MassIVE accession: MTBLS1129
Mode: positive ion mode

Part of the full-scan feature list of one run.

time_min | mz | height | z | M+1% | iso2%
4.20 | 582.491 | 4.0e4 | - | - | -
4.20 | 683.248 | 3.8e4 | - | - | -
4.20 | 581.508 | 3.7e4 | - | - | -
4.20 | 581.093 | 3.7e4 | - | - | -
4.20 | 572.789 | 3.7e4 | - | - | -
4.20 | 674.601 | 3.1e4 | - | - | -
4.20 | 580.797 | 3.0e4 | - | - | -
4.20 | 578.641 | 2.9e4 | - | - | -
4.20 | 585.785 | 2.9e4 | - | - | -
4.20 | 669.570 | 2.8e4 | - | - | -
4.20 | 682.255 | 2.8e4 | 3 | 161 | -
4.20 | 676.898 | 2.7e4 | - | - | -
4.20 | 807.688 | 2.7e4 | - | - | -
4.20 | 584.488 | 2.7e4 | - | - | -
4.20 | 798.681 | 2.6e4 | - | - | -
4.20 | 580.945 | 2.6e4 | - | - | -
4.20 | 805.497 | 2.3e4 | - | - | -
4.20 | 806.895 | 2.1e4 | - | - | -
4.20 | 586.338 | 2.0e4 | - | - | -
4.20 | 586.486 | 1.8e4 | - | - | -
4.20 | 581.925 | 5.0e4 | - | - | -
4.20 | 682.422 | 4.6e4 | 3 | 101 | -
4.20 | 587.794 | 4.5e4 | 1 | 62 | -
4.20 | 586.803 | 4.0e4 | - | - | -
4.20 | 681.763 | 3.8e4 | - | - | -
4.20 | 689.759 | 3.6e4 | 2 | 90 | -
4.20 | 586.947 | 3.6e4 | - | - | -
4.20 | 589.212 | 3.6e4 | - | - | -
4.20 | 588.926 | 3.6e4 | - | - | -
4.20 | 681.603 | 3.4e4 | - | - | -
4.20 | 588.645 | 3.4e4 | - | - | -
4.20 | 589.073 | 3.3e4 | - | - | -
4.20 | 582.217 | 3.2e4 | - | - | -
4.20 | 587.950 | 3.1e4 | - | - | -
4.20 | 583.486 | 2.9e4 | - | - | -
4.20 | 589.342 | 2.6e4 | - | - | -
4.20 | 585.642 | 2.6e4 | - | - | -
4.20 | 592.340 | 2.3e4 | - | - | -
4.20 | 584.945 | 2.3e4 | - | - | -
4.20 | 597.496 | 2.2e4 | - | - | -
4.20 | 683.901 | 2.2e4 | 3 | 103 | -
4.20 | 589.639 | 2.0e4 | - | - | -
4.20 | 824.299 | 1.9e4 | - | - | -
4.20 | 814.304 | 1.8e4 | - | - | -
4.20 | 598.197 | 1.8e4 | - | - | -
4.20 | 824.491 | 1.7e4 | - | - | -
4.20 | 596.347 | 1.7e4 | - | - | -
4.20 | 597.346 | 1.7e4 | - | - | -
4.21 | 587.655 | 6.2e4 | - | - | -
4.21 | 594.651 | 5.5e4 | - | - | -
4.21 | 593.951 | 5.4e4 | 1 | 41 | -
4.21 | 594.508 | 5.2e4 | - | - | -
4.21 | 689.768 | 4.9e4 | 2 | 66 | -
4.21 | 593.660 | 4.5e4 | - | - | -
4.21 | 588.508 | 4.2e4 | - | - | -
4.21 | 697.096 | 3.6e4 | - | - | -
4.21 | 594.360 | 3.6e4 | - | - | -
4.21 | 689.108 | 3.5e4 | 2 | 69 | -
4.21 | 690.754 | 3.5e4 | 2 | 54 | -
4.21 | 593.100 | 3.3e4 | - | - | -
4.21 | 697.269 | 3.3e4 | - | - | -
4.21 | 587.365 | 3.0e4 | - | - | -
4.21 | 595.078 | 2.9e4 | - | - | -
4.21 | 587.096 | 2.8e4 | - | - | -
4.21 | 589.491 | 2.7e4 | - | - | -
4.21 | 598.347 | 2.6e4 | - | - | -
4.21 | 815.504 | 2.5e4 | - | - | -
4.21 | 590.649 | 2.5e4 | - | - | -
4.21 | 688.930 | 2.4e4 | - | - | -
4.21 | 824.110 | 2.2e4 | - | - | -
4.21 | 814.510 | 2.0e4 | - | - | -
4.21 | 610.355 | 1.9e4 | - | - | -
4.21 | 596.197 | 1.8e4 | - | - | -
4.21 | 596.494 | 1.7e4 | - | - | -
4.21 | 604.499 | 1.7e4 | - | - | -
4.21 | 593.802 | 6.3e4 | 1 | 56 | -
4.21 | 600.803 | 5.2e4 | - | - | -
4.21 | 600.231 | 4.3e4 | - | - | -
4.21 | 600.943 | 4.1e4 | - | - | -
4.21 | 689.919 | 4.0e4 | - | - | -
4.21 | 606.524 | 4.0e4 | - | - | -
4.21 | 599.951 | 3.7e4 | - | - | -
4.21 | 601.502 | 3.5e4 | 1 | 63 | -
4.21 | 600.372 | 3.1e4 | - | - | -
4.21 | 597.801 | 3.1e4 | - | - | -
4.21 | 599.519 | 2.7e4 | - | - | -
4.21 | 607.803 | 2.7e4 | - | - | -
4.21 | 696.274 | 2.7e4 | 3 | 80 | -
4.21 | 705.267 | 2.6e4 | - | - | -
4.21 | 606.807 | 2.4e4 | - | - | -
4.21 | 607.372 | 2.4e4 | - | - | -
4.21 | 833.108 | 2.3e4 | - | - | -
4.21 | 604.349 | 2.2e4 | - | - | -
4.21 | 602.348 | 2.1e4 | - | - | -
4.21 | 607.502 | 2.1e4 | - | - | -
4.21 | 601.349 | 2.1e4 | - | - | -
4.21 | 704.269 | 2.0e4 | - | - | -
4.21 | 610.500 | 2.0e4 | - | - | -
4.21 | 599.672 | 1.9e4 | - | - | -
4.21 | 696.437 | 1.8e4 | - | - | -
4.21 | 608.501 | 1.6e4 | - | - | -
4.21 | 698.921 | 1.5e4 | - | - | -
4.21 | 712.602 | 1.4e4 | - | - | -
4.21 | 701.408 | 1.4e4 | - | - | -
4.21 | 609.961 | 1.2e4 | - | - | -
4.22 | 612.817 | 3.9e4 | - | - | -
4.22 | 612.668 | 3.6e4 | - | - | -
4.22 | 606.664 | 3.4e4 | - | - | -
4.22 | 605.959 | 2.9e4 | - | - | -
4.22 | 619.112 | 2.6e4 | - | - | -
4.22 | 711.770 | 2.4e4 | - | - | -
4.22 | 704.434 | 2.3e4 | - | - | -
4.22 | 611.965 | 2.3e4 | - | - | -
4.22 | 605.667 | 2.2e4 | - | - | -
4.22 | 697.759 | 1.9e4 | 2 | 119 | -
4.22 | 613.234 | 1.8e4 | - | - | -
4.22 | 613.813 | 1.6e4 | - | - | -
4.22 | 616.506 | 1.6e4 | - | - | -
4.22 | 620.360 | 1.5e4 | - | - | -
4.22 | 614.372 | 1.5e4 | - | - | -
4.22 | 612.261 | 1.3e4 | - | - | -
4.22 | 711.622 | 1.3e4 | - | - | -
4.22 | 606.110 | 1.2e4 | - | - | -
4.22 | 617.356 | 1.2e4 | - | - | -
4.22 | 702.411 | 1.2e4 | - | - | -
4.22 | 615.962 | 1.2e4 | - | - | -
4.23 | 613.523 | 3.4e4 | - | - | -
4.23 | 619.666 | 2.6e4 | - | - | -
4.23 | 613.663 | 2.5e4 | - | - | -
4.23 | 612.963 | 2.5e4 | - | - | -
4.23 | 618.820 | 2.0e4 | - | - | -
4.23 | 619.954 | 1.9e4 | - | - | -
4.23 | 720.105 | 1.4e4 | - | - | -
4.23 | 619.528 | 1.4e4 | - | - | -
4.23 | 624.823 | 1.3e4 | - | - | -
4.23 | 623.660 | 1.3e4 | - | - | -
4.23 | 624.684 | 1.3e4 | - | - | -
4.23 | 714.414 | 1.3e4 | - | - | -
4.23 | 719.934 | 1.2e4 | - | - | -
4.23 | 726.283 | 9.5e3 | 3 | 138 | -
4.23 | 545.083 | 9.2e3 | - | - | -
4.23 | 236.999 | 9.2e3 | - | - | -
4.23 | 618.969 | 2.3e4 | - | - | -
4.23 | 625.390 | 2.1e4 | - | - | -
4.23 | 626.097 | 1.9e4 | - | - | -
4.23 | 625.819 | 1.9e4 | - | - | -
4.23 | 625.958 | 1.8e4 | - | - | -
4.23 | 626.661 | 1.6e4 | - | - | -
4.23 | 632.243 | 1.5e4 | - | - | -
4.23 | 726.448 | 1.4e4 | 3 | 74 | -
4.23 | 627.363 | 9.1e3 | - | - | -
4.24 | 113.963 | 1.9e4 | - | - | -
4.24 | 631.678 | 1.8e4 | - | - | -
4.24 | 631.974 | 1.3e4 | - | - | -
4.24 | 630.977 | 1.2e4 | - | - | -
4.24 | 624.540 | 8.8e3 | - | - | -
4.24 | 637.979 | 1.4e4 | - | - | -
4.24 | 637.276 | 1.0e4 | - | - | -
4.24 | 272.936 | 7.4e3 | - | - | -
4.25 | 455.290 | 1.7e4 | - | - | -
4.27 | 929.127 | 8.6e3 | - | - | -
4.27 | 929.312 | 7.9e3 | - | - | -
4.27 | 470.136 | 7.3e3 | - | - | -
4.27 | 472.136 | 5.9e3 | - | - | -
4.28 | 479.143 | 3.4e4 | 1 | 19 | 102
4.28 | 429.240 | 8.8e3 | - | - | -
4.28 | 202.216 | 1.1e4 | - | - | -
4.29 | 398.341 | 6.7e3 | - | - | -
4.29 | 290.075 | 9.1e3 | - | - | -
4.31 | 261.110 | 6.3e4 | 1 | 13 | -
4.31 | 353.230 | 1.0e4 | - | - | -
4.34 | 760.591 | 6.1e3 | - | - | -
4.35 | 199.183 | 3.1e4 | 1 | 11 | -
4.35 | 255.942 | 7.8e3 | - | - | -
4.36 | 236.999 | 7.4e3 | - | - | -
4.36 | 558.361 | 4.9e4 | 1 | 28 | 6
4.36 | 738.436 | 7.4e3 | 1 | 48 | -
4.38 | 412.282 | 4.3e4 | 1 | 28 | -
4.38 | 430.294 | 2.9e4 | 1 | 26 | -
4.38 | 252.636 | 2.5e4 | - | - | -
4.38 | 504.266 | 1.3e4 | - | - | -
4.38 | 488.293 | 1.1e4 | - | - | -
4.39 | 504.261 | 1.3e4 | - | - | -
4.39 | 414.299 | 8.0e3 | - | - | -
4.40 | 246.151 | 1.8e4 | 1 | 16 | -
4.40 | 255.942 | 8.5e3 | - | - | -
4.41 | 216.098 | 7.4e3 | - | - | -
4.41 | 272.933 | 7.2e3 | - | - | -
4.43 | 160.986 | 6.1e3 | - | - | -
4.46 | 141.958 | 5.9e3 | - | - | -
4.47 | 239.966 | 6.8e3 | - | - | -
4.51 | 218.151 | 6.0e3 | - | - | -
4.51 | 279.094 | 5.1e4 | - | - | -
4.51 | 298.042 | 4.3e4 | - | - | -
4.51 | 241.979 | 2.4e4 | - | - | -
4.51 | 316.054 | 1.5e4 | - | - | -
4.56 | 557.219 | 8.1e3 | 1 | 35 | -
4.57 | 237.002 | 7.0e3 | - | - | -
4.58 | 255.945 | 8.9e3 | - | - | -
4.59 | 143.996 | 1.5e4 | - | - | -
